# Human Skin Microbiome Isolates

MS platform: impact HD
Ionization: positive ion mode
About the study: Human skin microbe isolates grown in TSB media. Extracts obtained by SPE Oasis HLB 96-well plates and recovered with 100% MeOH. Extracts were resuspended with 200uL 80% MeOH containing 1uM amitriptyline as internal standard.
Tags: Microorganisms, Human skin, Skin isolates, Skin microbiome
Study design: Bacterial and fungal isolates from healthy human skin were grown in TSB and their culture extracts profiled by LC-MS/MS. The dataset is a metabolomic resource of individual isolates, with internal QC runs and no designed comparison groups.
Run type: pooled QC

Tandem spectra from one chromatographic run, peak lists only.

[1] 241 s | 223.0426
208.9916 999
207.0119 688
190.9794 630
209.9928 126
210.9893 109
191.9790 97
169.0108 93
208.0126 72
150.9982 71
196.9538 67
192.9754 67
130.9727 53
188.9991 41
194.9759 38
214.9676 24
152.9779 23
162.9447 22
91.0221 21
148.9870 21
164.9618 21
198.9675 20

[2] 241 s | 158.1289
130.0359 999
92.9858 427
112.9602 138
82.9440 138
130.9721 135
83.9798 124
111.9953 118
117.0257 110
115.0225 90
143.0464 87
98.9869 72
121.0032 69
101.9922 66
132.0527 57
158.1316 53
128.0195 51
148.9844 48
71.9131 44
93.9836 41
98.9431 41
74.9705 39

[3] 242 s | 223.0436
208.9919 999
207.0118 619
190.9789 594
209.9915 127
191.9805 108
210.9921 84
169.0096 76
130.9733 76
196.9548 70
192.9781 59
150.9976 59
208.0133 50
132.9846 46
198.9711 39
73.0078 38
148.9881 32
194.9749 30
112.9587 28
98.9434 27
212.9859 23
91.0225 20
74.9880 20
189.0005 20

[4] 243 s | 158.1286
130.0357 999
92.9856 434
111.9967 224
130.9731 188
115.0233 134
83.9795 121
112.9593 108
82.9441 106
143.0491 94
117.0265 94
132.0529 87
98.9869 82
131.0410 67
94.9844 53
103.0220 52
102.9902 44

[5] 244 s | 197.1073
154.0482 999
197.1078 454
98.0261 363
124.0826 347
70.0268 247
169.1089 232
72.0429 175
141.1121 152
153.0395 126
100.0434 94
125.0407 84
155.0524 65
130.9740 57
124.9901 45
180.0806 44
126.0130 41
71.0313 40
170.0719 40
99.0303 39
116.9555 37
74.9730 36
97.0397 34
155.0009 34
91.0193 33

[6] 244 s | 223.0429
208.9926 999
207.0119 630
190.9790 524
130.9729 192
148.9844 183
209.9901 106
73.0089 94
169.0102 94
112.9610 93
210.1037 76
132.9855 74
191.9811 63
208.0125 62
196.9544 58
93.0372 57
91.0221 57
214.9657 56
192.9779 54
109.0354 51
118.9682 49

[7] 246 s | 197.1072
154.0477 999
124.0826 830
197.1080 527
70.0263 520
98.0255 474
169.1104 310
72.0440 192
153.0407 188
141.1109 160
92.9871 95
100.0429 90
132.9306 82
180.0781 80
68.0103 71
124.9900 65
155.0542 61
127.0568 57
195.0891 57
98.9416 54
137.0430 50
71.0277 48
126.0498 45
155.0050 45
109.0429 42
106.9760 38

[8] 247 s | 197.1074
154.0479 999
98.0265 497
124.0825 473
197.1073 450
70.0267 424
169.1092 280
153.0400 218
111.9956 148
137.0420 117
100.0434 86
141.1121 83
132.9300 61
72.0425 57
83.9789 55
130.9711 44
124.9899 41
155.0486 38
195.0903 38
109.0454 37
112.0825 36
123.0615 36
148.9852 36

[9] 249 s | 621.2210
322.0934 999
323.0963 213
540.0039 102
477.9849 42
558.0146 30
475.9896 24
324.0986 23
455.9832 20

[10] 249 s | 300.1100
268.0815 999
212.0873 152
269.0851 135
184.0899 78
286.0927 53
213.0913 23

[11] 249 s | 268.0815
268.0814 999
184.0898 764
212.0871 602
185.0927 78
213.0909 71
148.9856 66
130.9730 54
240.0847 33
166.9975 29
156.0553 27
196.0904 26
176.9839 17

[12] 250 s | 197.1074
154.0478 999
98.0261 568
124.0822 438
70.0260 388
197.1075 377
169.1091 279
100.0420 163
72.0429 159
141.1115 145
153.0390 110
137.0419 88
111.9947 80
152.0813 70
184.0894 70
180.0811 60
149.0848 49
132.9296 47
155.0505 42
71.0304 35
130.9741 35
152.9833 34

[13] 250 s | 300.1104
268.0815 999
212.0876 142
269.0848 137
184.0895 86
286.0935 55
213.0907 25
270.0880 20

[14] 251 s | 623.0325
322.0934 999
540.0035 579
623.0312 543
477.9844 216
558.0150 188
323.0966 149
393.9627 127
475.9900 115
455.9830 99
413.9702 85
415.9664 77
351.9502 59
331.9435 59
541.0062 51
457.9778 33
289.9286 32
353.9465 26
287.9350 26
329.9467 25
395.9590 24
269.9228 23
373.9556 22

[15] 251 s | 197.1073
154.0475 999
70.0266 620
98.0263 426
197.1065 389
124.0819 317
169.1108 252
153.0397 184
72.0427 149
184.0895 119
141.1092 113
155.0499 85
152.0821 66
180.0823 65
100.0430 62
111.9950 55
110.0277 52
170.1157 49
126.0497 46
112.9567 46
153.1119 44
132.9290 43
125.0858 41
133.0710 39
126.0131 38
109.0443 37
195.0930 37

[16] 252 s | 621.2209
322.0938 999
540.0035 410
323.0968 228
477.9859 152
558.0153 131
393.9630 88
475.9888 81
455.9825 73
415.9664 60
413.9692 52
331.9427 43
541.0076 41
289.9296 30
351.9518 30
457.9772 27
324.1007 21

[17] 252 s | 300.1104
268.0818 999
212.0876 153
269.0852 123
184.0892 68
286.0939 52
270.0875 24
213.0901 20

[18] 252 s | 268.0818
268.0814 999
184.0894 919
212.0870 669
130.9730 242
148.9860 113
166.9993 77
213.0888 65
185.0928 62
176.9831 60
112.9610 36
194.9961 35
240.0854 26
196.0901 25
157.0610 20
169.9582 20
132.9305 19

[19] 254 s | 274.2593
274.2594 999
256.2468 259
106.0537 124
233.1140 105
191.0630 101
205.0798 88
218.0905 86
130.9729 85
88.0419 85
117.0396 71
203.0672 69
148.9853 63
155.0604 61
230.2283 55
102.0574 52
70.0256 52
105.0380 42
179.0627 42
91.0184 39
204.0729 38
257.2528 35
192.0705 31
129.0428 28

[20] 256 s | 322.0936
322.0924 999
130.9718 145
148.9863 123
112.9596 80
228.9525 59
205.0205 53
150.9829 50
211.1211 50
154.9127 44
320.0783 44

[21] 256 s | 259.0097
130.9728 999
148.9860 531
166.9970 216
184.9662 77
112.9604 72
166.9518 54
98.9425 42
223.0324 40
116.9553 37
131.9767 35
82.9441 30
100.9576 28

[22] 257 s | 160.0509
130.0363 999
160.0527 352
92.9859 277
132.0522 264
143.0471 258
117.0268 244
131.0414 202
115.0235 154
98.9420 105
111.9977 97
83.9803 92
142.0378 91
130.9736 90
103.0231 75
112.9587 58
120.0252 57
74.9728 52
82.9444 46

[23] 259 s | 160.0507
130.0360 999
160.0503 283
143.0445 278
115.0229 267
92.9858 242
132.0527 225
83.9792 136
111.9969 116
98.9874 100
130.9732 98
117.0270 94
158.0361 78
98.9407 68
112.9613 62
131.0405 53
103.0199 38
101.9915 37
142.0395 35

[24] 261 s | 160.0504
130.0365 999
160.0504 408
143.0449 290
117.0252 251
132.0523 203
115.0238 162
92.9855 157
83.9796 155
131.0433 145
120.0268 107
112.9606 96
142.0395 92
148.9854 78
130.9719 75
98.9418 63
111.9954 61
91.0193 56
158.0341 56
103.0228 54
82.9454 46
116.0261 46

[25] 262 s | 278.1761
191.0633 999
117.0386 605
218.0895 526
205.0798 479
91.0195 424
233.1148 394
278.1748 361
179.0612 345
204.0711 331
105.0376 286
155.0606 254
203.0655 235
178.0528 217
192.0703 193
219.0926 137
193.0812 133
115.0225 130
84.0438 107
234.1178 95
217.0816 82
235.1182 79
148.9868 76
130.9734 75
206.0818 71
141.0430 61
129.0419 58
165.0474 57
180.0693 52

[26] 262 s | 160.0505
130.0366 999
160.0510 266
143.0468 235
132.0527 230
92.9857 224
115.0229 203
117.0282 164
131.0401 155
83.9794 130
142.0376 84
82.9436 75
112.9602 65
111.9980 60
130.9732 60
148.9868 53
118.0348 52
129.0266 51
120.0217 42
98.9434 41

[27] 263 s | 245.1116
120.0500 999
130.9719 642
184.0908 523
154.0482 511
98.0263 420
148.9846 364
124.0559 305
245.1100 280
172.0887 276
212.0885 270
98.9428 234
103.0217 218
153.0388 155
111.9985 140
185.0948 140
136.9895 130
187.0041 130
76.9523 126
121.0042 126
240.0840 126
196.0894 118
148.0658 107
84.9599 105

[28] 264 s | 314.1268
268.0818 999
269.0851 142
212.0875 102
184.0899 46
286.0936 45

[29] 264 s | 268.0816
268.0815 999
184.0898 651
212.0872 542
185.0930 80
213.0905 61
196.0909 23
240.0848 22
156.0548 21

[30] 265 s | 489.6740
342.1070 999
333.1019 405
328.0907 330
489.6735 134
314.0740 122
343.1100 117
268.0819 112
319.0857 104
334.1034 47
329.0935 35
388.0988 31
305.0690 30
344.1039 22
